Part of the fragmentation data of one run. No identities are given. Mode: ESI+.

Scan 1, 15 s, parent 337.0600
96.9217 100
337.0610 77
80.9479 38
82.9449 31
204.0243 20
280.0908 12
132.0032 12
279.0556 11
90.9765 11
221.0183 10
140.0683 10
203.0765 10
104.1069 8
164.9303 7
98.9189 7
162.0500 6
164.0293 6
135.0028 6
138.0527 5
175.0453 5
150.9768 5
217.0557 5
178.0085 4
247.0662 4
160.0343 4
146.0188 4
112.8957 4
221.0871 4
162.1124 3
233.0505 3
176.0654 3
62.9820 3
244.8698 3
104.9921 3
134.0188 2
222.8680 2

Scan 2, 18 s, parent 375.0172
375.0165 100
80.9479 50
135.0030 10
285.0217 9
303.0321 7
82.9450 7
112.8957 6
196.8648 5
191.0401 3
114.8930 3
96.9218 3
104.1069 2
198.8617 2
317.0103 2
338.9941 2
164.9301 2
140.9039 2
200.0408 2
258.1104 1
138.9068 1
199.9908 1
200.8593 1
357.0061 1
205.9716 1
329.0081 1

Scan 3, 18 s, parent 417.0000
381.0255 100
199.9908 27
382.0286 12
255.0323 9
359.0436 9
323.0195 7
337.0351 6
269.0477 5
62.9820 4
96.9217 4
112.8957 4
353.0302 3

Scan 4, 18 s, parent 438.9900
403.0076 100
381.0244 15
404.0107 10
154.9691 6
80.9480 6
402.9581 5
199.9909 5
62.9821 4
135.0031 3
96.9217 3
160.0602 3
150.9768 2
207.0141 2
258.9797 2
164.9301 2
112.8957 2

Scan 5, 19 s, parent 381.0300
203.0527 100
381.0255 98
199.9908 58
164.9301 23
255.0322 19
80.9480 19
135.0029 19
323.0199 17
82.9449 15
62.9821 11
191.0404 11
337.0357 11
162.0500 10
150.9766 8
207.0141 8
96.9217 7
269.0482 6
132.0032 5
353.0309 5
226.0059 4
112.8954 4
200.9942 4
171.9955 3
335.0191 3
309.0403 3
204.0245 3
132.9872 2
295.0243 2
196.8653 2
324.1016 2
213.0003 2
98.9187 2

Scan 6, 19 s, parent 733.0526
315.0794 100
112.8958 53
375.0171 27
396.9975 26
353.0358 26
359.0436 25
114.8932 24
96.9218 14
203.0561 14
337.0676 13
316.0887 11
403.0164 10
199.9945 10
219.0539 9
104.1081 9
418.9908 9
191.0430 8
381.0276 8
269.0498 7
331.0575 7
80.9486 4
182.0442 4
98.9199 4
398.0069 4
219.0316 3
150.9788 3
207.0167 3
520.3295 2
295.7394 2
403.7761 2
161.9950 2

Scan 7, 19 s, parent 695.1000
359.0435 100
337.0613 59
315.0796 54
269.0479 26
403.0079 25
204.0243 17
695.0953 15
360.0479 15
199.9938 11
112.8957 10
287.0580 10
338.0651 8
316.0827 6
301.0382 6
381.0324 6
279.0602 5
132.0047 5
138.0544 4
203.0792 4
104.1079 4
353.0384 4
255.0364 3
114.8943 3
331.0562 3
257.0774 3
96.9223 2
134.0199 2
247.0678 2

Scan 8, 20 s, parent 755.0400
315.0788 100
316.0886 16
397.0060 14
112.8967 12
381.0292 7
104.1078 6
114.8941 6
331.0549 6
353.0381 6
418.9857 5
337.0654 5
203.0543 4
403.0112 4
199.9934 4
359.0475 4
185.0343 3
182.0450 3
213.0027 3
203.9766 3
390.1923 3
574.2398 3
191.9412 3
262.9671 3
73.9144 3
349.1963 3

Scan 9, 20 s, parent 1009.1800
315.0787 100
331.0585 13
316.0876 12
337.0662 11
359.0489 9
717.0839 8
257.0773 5
403.0142 4
112.8960 3
104.1080 3
620.4779 3
361.7816 2

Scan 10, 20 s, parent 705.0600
315.0792 100
353.0352 45
412.9703 40
337.0602 24
369.0117 15
331.0525 14
316.0875 9
112.8965 4
354.0421 4
403.0116 3
338.0730 3
355.0362 3
132.0054 2
375.0239 2
414.9745 2
203.0564 2

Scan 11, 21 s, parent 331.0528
331.0530 100
287.0544 17
243.0648 12
225.0545 11
269.0436 7
305.0649 7
56.9652 5
199.0756 4
211.0723 3
217.0898 3
261.0793 2
181.0675 2
288.0631 2
164.0255 2
125.1090 2
201.0581 2
164.9326 2
244.0702 1
144.0347 1
245.0472 1
231.0680 1
142.0190 1
243.0421 1
226.0597 1
172.0297 1
271.0252 1
143.0322 1
251.0373 1
287.1248 1
149.0704 1
199.0446 1
82.0659 1
183.0464 1
270.0481 1
156.0349 1
169.0668 1

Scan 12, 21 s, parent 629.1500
337.0612 100
315.0789 15
338.0644 13
204.0244 6
279.0554 3
203.0768 3
247.0664 2
316.0826 2

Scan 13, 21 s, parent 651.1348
315.0790 100
359.0435 51
316.0824 12
269.0480 6
360.0469 6
287.0580 3
182.0424 2

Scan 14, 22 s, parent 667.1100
375.0145 100
315.0791 56
331.0526 20
376.0169 12
316.0879 7
315.0459 2
353.0404 2

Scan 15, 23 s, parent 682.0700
315.0789 100
316.0822 13
390.9868 12
315.0443 5
389.9775 3

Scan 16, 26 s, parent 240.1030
240.1017 100
151.9855 2
172.0990 2
128.0471 1
172.9546 1
222.0469 1
87.0449 1
120.9674 1
120.0124 1
74.0244 1
122.0279 1
84.0816 1
222.0770 1
58.0658 1
196.0982 1
152.0328 1

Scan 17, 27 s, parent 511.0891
346.0086 100
302.0190 93
120.0823 86
166.0887 74
112.1009 71
331.0453 32
303.0277 17
347.0189 14
172.0317 14
210.0530 14
258.0329 14
70.0661 13
230.0016 12
345.9715 9
121.0850 7
174.0108 7
287.0571 6
243.0083 6
217.0295 6
157.0076 6
132.9470 5
167.0910 5
114.9365 5
162.0101 5
127.0880 4
243.0680 4
337.0656 4
225.0577 4
186.0467 4
204.0744 4
130.9679 3
212.0259 3
167.0009 3
158.0164 3
64.0407 3
94.9128 3

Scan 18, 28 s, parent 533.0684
324.0010 100
264.9879 40
367.9937 27
369.1182 19
325.0089 13
222.0462 12
369.0041 7
353.0300 6
280.0148 6
210.0510 5
251.9834 5
239.0107 5
283.0035 5
196.9770 5
257.0341 4
207.9929 4
240.0581 4
161.9544 3
114.8951 3
63.0336 3
102.0088 3

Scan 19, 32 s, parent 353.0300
353.0280 100
267.0459 32
311.0396 28
251.0123 28
215.0905 23
309.0421 20
134.9995 17
96.9582 10
221.0569 8
197.0792 8
265.0506 8
183.9919 6
337.0158 6
165.9808 6
130.0513 5
273.7342 5
249.7187 4
210.2343 4
275.8927 4
196.2525 4

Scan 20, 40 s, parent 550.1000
188.0707 100
205.0971 35
146.0619 13
189.0741 13
302.0242 9
346.0140 8
112.1001 5
206.1024 3
347.0202 2
159.0934 2

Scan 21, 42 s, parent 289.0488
261.0541 100
279.0646 35
217.0646 19
262.0580 12
192.0331 11
235.0753 8
56.9656 8
215.0524 6
243.0474 6
280.0709 6
174.0246 5
206.0513 5
261.0275 5
267.8875 4
84.9601 4
218.0699 2

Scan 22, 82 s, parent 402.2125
202.1075 100
402.2118 38
123.1181 23
224.0327 17
145.0511 9
203.1136 7
385.3490 5
105.0340 4
138.8479 4
75.0800 3

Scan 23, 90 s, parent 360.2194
146.0982 100
360.2193 39
123.1182 25
128.0886 8
145.1030 7
102.0922 6
351.9133 5
208.2445 4
81.0706 4
78.8742 4
100.0846 4
180.8690 4
137.8390 4
146.1429 4
211.2557 3
134.0270 3
65.9140 3

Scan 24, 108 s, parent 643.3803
102.0912 100
123.1183 11
202.1101 7
84.0813 7
244.0056 6
97.0935 5
76.0477 5

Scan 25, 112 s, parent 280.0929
204.0437 100
124.0869 59
156.0112 46
108.0443 28
280.0929 27
205.0467 17
92.0493 15
206.0388 12
213.1132 7
125.0906 7
157.0148 7
158.0065 4
122.0712 4
109.0477 4
110.0599 2
214.1166 2
174.0218 2
68.0497 2
186.0328 2

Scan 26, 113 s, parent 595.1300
317.0467 100
318.0494 22
485.3122 19
319.0506 4
353.0633 4
587.7106 3
463.7514 3
200.2434 3
70.9769 2

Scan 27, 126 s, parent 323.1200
323.1224 100
265.9842 12
202.1102 10
123.1175 7
223.9717 5
293.7647 3
145.0518 2

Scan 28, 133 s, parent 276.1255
213.9225 100
276.1256 34
231.9327 22
236.9381 15
55.9349 13
183.9149 13
201.9229 13
254.9097 10
212.1135 10
132.0131 10
154.1245 9
169.9349 9
230.1240 8
258.1190 7
203.9414 5
234.9545 5
109.1018 4
272.9217 4
137.0978 3
86.0066 3
93.0703 3
172.1350 3
211.9296 3
97.0111 3
254.9523 3
195.0856 3
259.1021 2
212.0951 2

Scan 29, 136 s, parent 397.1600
397.1597 100
361.1830 4
111.0449 1

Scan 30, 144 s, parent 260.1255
219.0990 100
220.1020 15
172.9547 10
90.9772 5
211.0295 5
237.9110 5
84.9603 4
123.1181 4
221.0139 4
116.0714 3
130.0505 3
195.9705 3
84.0451 3
229.0404 3
98.0605 3
102.0924 3
239.0249 2
97.0553 2

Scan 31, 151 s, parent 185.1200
84.9597 100
163.9402 29
102.9702 25
181.9509 23
55.9348 23
162.0072 21
123.9455 20
128.9508 18
143.9968 18
105.9347 14
117.9799 14
146.9614 13
120.9809 12
163.0022 11
90.9476 11
88.0215 9
153.9561 9
175.0313 9
135.9456 8
116.9720 7
135.0078 7
85.0284 7
114.9563 6
119.9753 6
125.9865 6
136.9535 6
113.9639 6
118.9431 6
116.9971 5
126.0549 5
132.9687 5
134.0128 5
98.9866 5
101.0598 5
115.9641 5
163.1169 4

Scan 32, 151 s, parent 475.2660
102.0913 100
475.2654 18
123.1182 12
103.0956 4
91.9242 4
84.0813 3
81.0708 3
116.1079 3
98.0972 3
192.1982 2
467.2314 2
252.7440 2
62.0607 2
100.0628 2
120.0529 2

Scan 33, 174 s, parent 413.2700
413.2731 100
337.2080 26
319.1986 21
198.0674 20
342.7175 20
118.0808 20
128.9978 18
95.0858 17
55.9377 17
55.0327 13

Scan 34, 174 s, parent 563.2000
563.2003 100
89.0604 25
354.3150 8
133.0870 7
359.9891 7
334.3393 6
126.8435 6
306.0663 6

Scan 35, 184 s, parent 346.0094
215.1178 100
101.0233 12
315.1330 12
112.0995 7
269.1279 7
301.1541 4
302.0179 4
187.1232 3
174.0913 3
216.1210 3
73.0286 3
329.2099 2

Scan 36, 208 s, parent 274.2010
225.0434 100
243.0538 55
102.0548 34
162.0783 18
211.9280 16
229.9978 12
133.0665 12
117.9989 11
229.9374 11
99.9878 10
252.9538 10
232.9302 6
247.0504 4
207.0344 4
271.0516 4
211.9871 4
58.9611 3
206.9814 3
168.9921 3
84.9604 3
56.9656 3
233.0828 3
178.7881 3
143.9995 3
248.0606 3
134.0704 3
141.0993 2

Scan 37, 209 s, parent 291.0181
133.0669 100
160.0630 37
268.0074 35
132.0677 20
55.9354 16
224.0172 14
183.0145 13
286.0129 13
210.0010 13
228.0079 12
134.0705 12
194.0061 10
223.9782 9
225.0435 9
224.0415 6
269.0106 6
201.0248 3
243.0576 3
105.0711 3
267.9774 3
178.9812 2
196.0207 2
121.0660 2

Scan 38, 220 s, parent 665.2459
188.0707 100
315.1381 83
315.1008 68
233.0916 46
269.0911 22
333.1085 21
205.1002 14
316.1427 14
101.0242 13
189.0760 13
291.1014 13
232.0874 12
316.1040 11
187.0887 6
234.0981 6
443.1490 6
162.0568 4
73.0291 4
215.0843 3
297.0900 3
503.3683 3
260.9162 3
120.8318 3
160.0774 3

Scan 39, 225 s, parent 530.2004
443.1409 100
172.9427 39
425.1299 35
190.9533 34
195.9588 28
444.1440 26
213.9693 23
407.1196 13
154.9319 12
327.1684 8
426.1349 7
345.1728 7
445.1420 7
363.1846 6
466.1659 5
484.1759 5
443.0841 5
56.9656 3
408.1314 3
448.1554 3

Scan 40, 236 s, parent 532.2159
172.9426 100
445.1570 96
190.9532 89
195.9589 86
213.9693 78
427.1458 35
154.9320 23
446.1613 22
486.1832 19
347.1948 9
468.1828 9
365.2029 6
487.1930 5
428.1524 4
136.9230 4
447.1679 3
56.9654 3
366.2085 3
161.1344 3
504.8807 3
409.1451 3
508.6570 3
91.9229 3
208.9658 3
323.1499 2
116.8668 2
215.9669 2
197.9560 2
281.8319 2
56.0076 2

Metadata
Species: Homo sapiens
MS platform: Q Exactive
Preparation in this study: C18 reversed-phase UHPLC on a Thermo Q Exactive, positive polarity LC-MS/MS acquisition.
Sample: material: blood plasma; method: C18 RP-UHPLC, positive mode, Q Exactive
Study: ONR HumanStudy
